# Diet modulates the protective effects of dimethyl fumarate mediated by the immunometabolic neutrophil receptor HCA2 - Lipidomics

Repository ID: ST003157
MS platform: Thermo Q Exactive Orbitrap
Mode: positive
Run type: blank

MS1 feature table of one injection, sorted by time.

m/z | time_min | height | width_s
981.980 | 24.21 | 2.0e4 | 12
1022.026 | 24.21 | 1.8e4 | 39
679.093 | 24.23 | 4.1e4 | 879
1130.791 | 24.23 | 1.9e4 | 12
1081.108 | 24.23 | 1.8e4 | 14
436.898 | 24.25 | 1.9e4 | 16
1104.748 | 24.27 | 2.4e4 | 47
1019.034 | 24.27 | 2.0e4 | 17
333.147 | 24.27 | 1.8e4 | 16
801.696 | 24.27 | 1.7e4 | 5
1126.150 | 24.30 | 4.5e4 | 232
913.789 | 24.30 | 1.9e4 | 23
1053.079 | 24.32 | 2.3e4 | 25
431.918 | 24.32 | 2.0e4 | 16
897.882 | 24.32 | 2.0e4 | 10
424.364 | 24.32 | 1.9e4 | 19
981.776 | 24.34 | 2.2e4 | 34
1049.765 | 24.37 | 2.4e4 | 12
540.449 | 24.37 | 2.2e4 | 134
1077.799 | 24.37 | 1.7e4 | 12
638.948 | 24.37 | 1.6e4 | 16
708.849 | 24.39 | 4.1e4 | 879
1062.806 | 24.39 | 2.1e4 | 27
1116.774 | 24.39 | 2.0e4 | 34
535.528 | 24.41 | 2.0e4 | 14
802.869 | 24.41 | 1.9e4 | 37
507.461 | 24.41 | 1.9e4 | 11
461.920 | 24.44 | 4.3e4 | 740
558.859 | 24.44 | 3.7e4 | 749
490.871 | 24.44 | 3.0e4 | 658
1080.108 | 24.44 | 2.6e4 | 144
911.817 | 24.44 | 2.4e4 | 18
834.796 | 24.44 | 2.0e4 | 10
523.938 | 24.44 | 1.9e4 | 8
900.788 | 24.46 | 3.3e4 | 193
504.886 | 24.46 | 2.9e4 | 671
476.134 | 24.46 | 2.1e4 | 17
790.854 | 24.46 | 2.0e4 | 43
794.726 | 24.46 | 1.9e4 | 11
846.817 | 24.46 | 1.9e4 | 15
